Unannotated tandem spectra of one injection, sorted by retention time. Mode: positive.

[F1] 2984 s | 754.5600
strong (>30%): 613.5925 394.3248 393.3164 392.3212
medium (5-30%): 736.6248 418.3380 390.2979 363.2959 362.2872 361.2886
weak (<5%): 695.5413 614.2226 592.7260 574.6152 416.3111 365.3107 364.3015 337.2937

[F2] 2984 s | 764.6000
strong (>30%): 184.0718
medium (5-30%): 186.0762 185.0753
weak (<5%): 124.9987

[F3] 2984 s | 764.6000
strong (>30%): 184.0141
medium (5-30%): 623.5370 378.2622 186.0182 185.0004
weak (<5%): 746.5658 525.4212 524.4232 404.3468 387.2684

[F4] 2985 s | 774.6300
strong (>30%): 731.5358 184.0225
medium (5-30%): 633.5552 390.2611 185.0109
weak (<5%): 756.6234 651.5656 510.3768 414.2961 385.2460 186.0022

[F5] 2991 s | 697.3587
strong (>30%): 680.2673 323.2917
medium (5-30%): 339.9955 305.2678
weak (<5%): 678.6506 641.4962 209.1964

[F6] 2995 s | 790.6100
strong (>30%): 184.0546
medium (5-30%): 605.5784 186.0342 185.0387
weak (<5%): 649.5956

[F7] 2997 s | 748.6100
strong (>30%): 184.0210
medium (5-30%): 730.5560 607.5935 385.2534 364.2488 186.0417 185.0041
weak (<5%): 390.3494

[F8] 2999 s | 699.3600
strong (>30%): 682.4833 681.8201 325.3215 323.3164
medium (5-30%): 342.0043 341.0820 340.0243 324.3773
weak (<5%): 690.6862 683.3790 679.6353 656.6755 537.5574 326.0143 306.3442 280.3045 209.1597 207.2092

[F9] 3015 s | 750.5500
strong (>30%): 732.5596 392.2692 390.2426 387.2548 364.2350
medium (5-30%): 707.5269 609.5330 361.2505 359.2300 184.0217
weak (<5%): 414.3911 392.9506 386.2513 366.2845 365.3168 266.2239 185.9984 185.0384

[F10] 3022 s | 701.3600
strong (>30%): 684.2296 325.3332 324.3296
medium (5-30%): 645.4774 365.3126 364.2814 343.0051 341.9922 338.2340 326.3082 323.3313 307.2984 306.2934 184.0316
weak (<5%): 363.1619 344.0240 341.1064 337.3350

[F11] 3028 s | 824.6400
strong (>30%): 184.0103
medium (5-30%): 683.6262 184.9921
weak (<5%): 807.5135 806.8472 805.9239 765.6805 682.5921 681.5880 641.6154 639.6094 625.6101 551.6158 511.4421 186.0217

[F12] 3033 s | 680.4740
strong (>30%): 663.4571 662.4554 624.5384
medium (5-30%): 623.5366 606.4792 568.3721 539.6428 537.6278 370.3877 369.3671 339.9778 323.3456 311.3483 185.1496 184.0831
weak (<5%): 495.4646 473.3947 368.4113

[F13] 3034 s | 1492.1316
strong (>30%): 760.7395 746.6366 732.6302
medium (5-30%): 1433.1493 929.8663 789.7537 788.6440 774.5140 772.7560 759.9359 758.5635 747.8156 734.8260 720.5927 605.6371
weak (<5%): 786.6117 748.6960 704.7019

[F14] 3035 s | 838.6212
strong (>30%): 653.6008 184.0241
medium (5-30%): 778.5997
weak (<5%): 820.4082 779.6938 655.6144 654.6350 652.5842 651.6451 627.6318 552.4702 526.3193 524.4507 185.0243

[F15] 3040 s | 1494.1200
strong (>30%): 788.7067 762.5847 760.5497 748.7239 747.6745 746.6603 734.6027 732.6348 706.6406
medium (5-30%): 1435.2469 972.7341 971.8002 802.6089 789.6519 774.6021 761.5608 733.6833 720.6226

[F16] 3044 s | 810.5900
strong (>30%): 751.5465 183.9763
medium (5-30%): 750.6831 655.5819 627.5521 625.5431
weak (<5%): 793.5955 792.5834 752.4792 669.6090 626.5873 605.5437 184.9765

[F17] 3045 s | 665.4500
strong (>30%): 609.3920 553.3303 552.3275 497.2679
medium (5-30%): 665.4529 608.3887 496.2649 441.2046
weak (<5%): 551.3239 495.2620 440.2038 439.1978 184.0719

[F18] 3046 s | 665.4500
strong (>30%): 609.4239
medium (5-30%): 608.4713 553.3827 552.3850
weak (<5%): 610.1487 607.6218

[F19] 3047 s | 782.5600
strong (>30%): 723.5238 641.5770 183.9989
medium (5-30%): 640.6151 627.5563 613.5856 599.5344
weak (<5%): 764.6534 724.5342 722.6096 642.2259 639.5914 496.4107 420.2745 419.2880 418.4059 392.2537 391.3013

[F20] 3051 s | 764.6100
strong (>30%): 184.0718
medium (5-30%): 186.0762 185.0753
weak (<5%): 124.9985

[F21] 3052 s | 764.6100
strong (>30%): 183.9988
medium (5-30%): 623.5180 387.2608 378.2356 185.9922 185.0035
weak (<5%): 764.6058 746.5433 721.6072 705.5334 579.5494 406.3269 404.2297

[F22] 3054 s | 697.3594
strong (>30%): 680.2519 323.2954
medium (5-30%): 339.9993 305.2859
weak (<5%): 678.3513 209.2661

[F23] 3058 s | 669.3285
strong (>30%): 652.3399 651.6454 613.4378 295.2260
medium (5-30%): 650.6050 557.4247 529.3313 339.9442 277.2542
weak (<5%): 612.5035 595.4069 545.5032 544.4999 473.2798 312.2675 311.2818 284.3248 283.1766

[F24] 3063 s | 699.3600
strong (>30%): 682.3552 323.3121
medium (5-30%): 681.5176 342.0786 340.0882 325.3257 324.3045 305.3800
weak (<5%): 341.0648 307.3661 306.3205 294.3182 280.3253

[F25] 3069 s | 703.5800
strong (>30%): 685.6048 365.2761 364.2654 184.0115
medium (5-30%): 647.5049 340.2868 339.2839
weak (<5%): 393.3007 392.3013 391.3658 390.3539 266.2702

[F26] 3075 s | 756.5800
strong (>30%): 738.6289 394.2702 393.2819 392.2910 364.2786
medium (5-30%): 697.5396 615.5992 366.2284 365.2668 363.2944 184.0217
weak (<5%): 614.6264 613.6431 573.5858 395.2390 391.3621 295.3300 294.3448

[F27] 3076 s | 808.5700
strong (>30%): 749.5451 183.9869
medium (5-30%): 790.7578 667.5700 646.6365 639.5727 628.6477 625.5188
weak (<5%): 750.5048 748.6805 653.6474 630.7177 623.6100 418.3411 392.2747 391.2406 390.2659 184.9336

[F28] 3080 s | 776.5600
strong (>30%): 392.2866 385.2709
medium (5-30%): 758.5970 733.5653 635.5964 591.5683 390.2653 184.0362
weak (<5%): 577.5526 508.3041 414.2663 392.9279 387.2730 294.2895 185.0131

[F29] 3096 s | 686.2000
strong (>30%): 361.0230 360.0262 359.0254 357.0644 355.0666 343.0135 341.0147 225.0409 221.0825 149.0438
medium (5-30%): 431.0830 430.0873 356.0669 342.0152 287.0041 285.0073 239.0930 223.0776

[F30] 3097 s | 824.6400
strong (>30%): 683.6652 184.0302
medium (5-30%): 185.0302
weak (<5%): 807.5767 806.7457 765.5791 764.5723 682.6701 681.6606 641.7277 639.7020 625.5736 556.4767 555.4261 554.4025 551.6270 186.0433

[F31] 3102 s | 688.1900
strong (>30%): 363.0202 362.0225 361.0230 360.0259 359.0281 357.0643 343.0132 149.0434
medium (5-30%): 356.0659 345.0123 344.0145 342.0165 287.0036 225.0420 223.0784 221.0829 151.0404 91.0566

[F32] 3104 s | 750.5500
strong (>30%): 732.5759 392.3086 390.2689 387.3016 364.2572
medium (5-30%): 707.5486 609.5702 365.2520 361.2741 359.2520 184.0271
weak (<5%): 626.5729 608.6949 607.6609 386.3478 366.2220 186.0439 185.0092

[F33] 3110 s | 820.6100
strong (>30%): 184.0203
medium (5-30%): 761.5837 679.6161 552.3301
weak (<5%): 803.6293 802.6764 777.6158 762.6534 760.6136 651.7253 640.7261 637.5949 635.6508 549.5534 508.4397 184.9949

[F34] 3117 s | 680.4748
strong (>30%): 662.7039 624.4561
medium (5-30%): 663.5071 662.0137 623.7207 568.4409 539.6164 324.3736 311.3650 184.1013
weak (<5%): 672.1634 645.3351 625.5077 567.3290 323.3065 297.1778 262.2610 185.0725

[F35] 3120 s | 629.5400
strong (>30%): 342.3042 341.2940
medium (5-30%): 611.4200 345.2755 343.2808 289.2401 271.2084 267.2190
weak (<5%): 612.5025 573.5220 555.5593 377.2455 327.3275 270.2066 203.1255 189.0332 175.0855 163.0910

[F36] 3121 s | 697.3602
strong (>30%): 680.3530 323.3125
medium (5-30%): 679.5104 641.6122 340.0123 305.2998
weak (<5%): 681.0334 573.5032

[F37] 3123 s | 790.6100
strong (>30%): 605.5842 184.0297
medium (5-30%): 649.5412 186.0180 185.0037
weak (<5%): 747.5494 731.4847 606.2559 525.4374 406.3418

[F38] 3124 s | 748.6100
strong (>30%): 607.5748 184.0097
medium (5-30%): 730.5453 385.2618 364.2300 186.0313 184.9910
weak (<5%): 705.5182 606.6146 605.5618 390.2754

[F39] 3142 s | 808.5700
strong (>30%): 749.5657 184.0367
medium (5-30%): 790.6672 667.6300 646.6465 639.6066 628.6914 625.5746 419.2977 418.3255
weak (<5%): 750.6483 748.5631 653.6464 623.5782 420.2980 391.2802 390.3030 184.9961

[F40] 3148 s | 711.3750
strong (>30%): 694.3539 337.2907
medium (5-30%): 693.5170 655.5024 339.9680 319.3045
weak (<5%): 699.8362 692.5146 565.6642 564.6652 338.1018 237.2961

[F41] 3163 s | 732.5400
strong (>30%): 184.0194
medium (5-30%): 714.6226 591.5591 366.2443 365.2370 364.2385
weak (<5%): 394.3287 393.2607 392.2633 369.3071 368.2924 367.3179 340.2362

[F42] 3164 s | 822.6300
strong (>30%): 681.6189 184.0175
medium (5-30%): 763.6172
weak (<5%): 804.6630 764.7224 762.7077 682.5607 639.5580 637.5661 554.4009 549.6270 536.4415 526.3666 508.5097 185.0155

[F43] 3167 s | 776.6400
strong (>30%): 392.2672 183.9971
medium (5-30%): 758.5698 733.5161 385.2298 185.9866 184.9803
weak (<5%): 635.6356 591.5923 390.2365 387.2381

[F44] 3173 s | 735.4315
strong (>30%): 718.3536 379.3744 361.3633 184.0355
medium (5-30%): 322.0162 184.9738
weak (<5%): 716.6014 611.5517 589.6089 496.4274 305.3701 294.3004

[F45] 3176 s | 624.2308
strong (>30%): 299.0593 295.1006 239.0929 225.0411 221.0825 149.0436
medium (5-30%): 369.1183 355.0665 313.1112 281.0489 227.0202 167.0540
weak (<5%): 359.0246 341.0154 285.0071 209.0098 207.0298 91.0570

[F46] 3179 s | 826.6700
strong (>30%): 808.7218 627.5639 184.0239
medium (5-30%): 784.5704 783.5823 767.6307 685.6365 646.7380 641.6770 185.0286
weak (<5%): 768.6066 766.5787 725.5494 703.7032 686.5906 664.7507 628.2195 186.0060

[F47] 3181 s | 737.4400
strong (>30%): 720.3931 613.5876 591.5913 381.3795 380.3636 379.3633 184.0241
medium (5-30%): 719.5987 612.6321 363.3431 362.3588 361.3547 324.0552 323.0660 321.9668 294.2776 186.0112 185.0007

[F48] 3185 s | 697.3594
strong (>30%): 680.2675 323.2997
medium (5-30%): 641.5243 340.0306 305.2962
weak (<5%): 681.0388 678.5504 585.5327 209.1524

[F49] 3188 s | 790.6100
strong (>30%): 605.5779 184.0283
medium (5-30%): 649.5473 186.0315 185.0214
weak (<5%): 790.6000 772.5778 747.5845 731.6266 606.5053 406.3221

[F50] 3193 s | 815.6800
strong (>30%): 183.9991
medium (5-30%): 797.7239 796.7076 184.9970
weak (<5%): 756.5931 630.5795 185.9887

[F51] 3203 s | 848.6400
strong (>30%): 183.9977
medium (5-30%): 789.6413 788.6146 707.6365 663.6390 552.2835
weak (<5%): 831.7350 830.6810 790.6629 747.5700 649.6250 592.1783 577.6561 575.5624 563.8209 549.5819 538.4938 536.4781

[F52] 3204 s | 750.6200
strong (>30%): 364.2602 185.0193 184.0295
medium (5-30%): 732.5816 392.2955 390.2910 387.2972 361.2629 186.0298
weak (<5%): 707.5317 609.6404 365.2912 359.2662 266.2436

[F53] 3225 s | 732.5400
strong (>30%): 591.6023 393.2911 184.0238
medium (5-30%): 714.5903 394.2922 392.2794 341.2866 340.2728 339.2733
weak (<5%): 366.2867 365.2488 364.3147 184.7867

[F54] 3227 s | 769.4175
strong (>30%): 752.4224 628.5939 395.4064 184.0328
medium (5-30%): 751.7900 710.5510 709.5513 627.6038 392.2453
weak (<5%): 753.2710 750.8978 726.6052 725.5027 406.3208 393.2641 378.3078 377.3720 184.9948

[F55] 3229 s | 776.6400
strong (>30%): 184.0263
medium (5-30%): 652.6511 392.3065 385.2802 186.0371 185.0079
weak (<5%): 758.5623 733.5611 591.6085 511.5106 390.3027

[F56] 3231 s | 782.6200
strong (>30%): 264.2667 184.0720
medium (5-30%): 604.5976 602.5821 599.4967 282.2771 252.2667 146.9806
weak (<5%): 620.5922 590.5825 577.5141 421.3235 393.3329 362.2742 361.2710 356.3495 337.2710 236.2353

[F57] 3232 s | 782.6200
strong (>30%): 620.6455 602.6080
medium (5-30%): 764.6262 723.5294 641.6335 604.6415 590.6336 446.3508 422.3380 421.3328 420.3362 390.2833 184.0207
weak (<5%): 603.2596 599.5516 393.3222 362.2750 264.2386

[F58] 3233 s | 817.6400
strong (>30%): 183.9942
medium (5-30%): 632.6303 185.9997 184.9661
weak (<5%): 799.7546 798.7181 775.6068 759.5836 758.4908 757.5457 730.6089 631.6460 187.0803

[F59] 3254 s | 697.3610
strong (>30%): 680.2780 323.2817
medium (5-30%): 339.9561 305.2803
weak (<5%): 678.9255 641.5460 573.6189 324.0613

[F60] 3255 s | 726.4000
strong (>30%): 709.3874 352.3416 351.3337
medium (5-30%): 708.6797 364.2448 341.0030 339.9844 334.3122 333.3333
weak (<5%): 709.9936 707.5284 667.5249 666.5782 585.5428 390.3422 366.2249 365.2722 363.2675

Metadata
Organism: Homo sapiens
Mass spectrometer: LTQ Orbitrap Velos
Preparation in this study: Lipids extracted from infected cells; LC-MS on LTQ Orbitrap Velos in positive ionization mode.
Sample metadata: material: cells; treatment: icSARS-CoV delta ORF6 mutant infection; method: lipidomics, positive ionization, LTQ Orbitrap Velos; strain: 2B4; dose: MOI 5; time: 48 h post-infection
Study: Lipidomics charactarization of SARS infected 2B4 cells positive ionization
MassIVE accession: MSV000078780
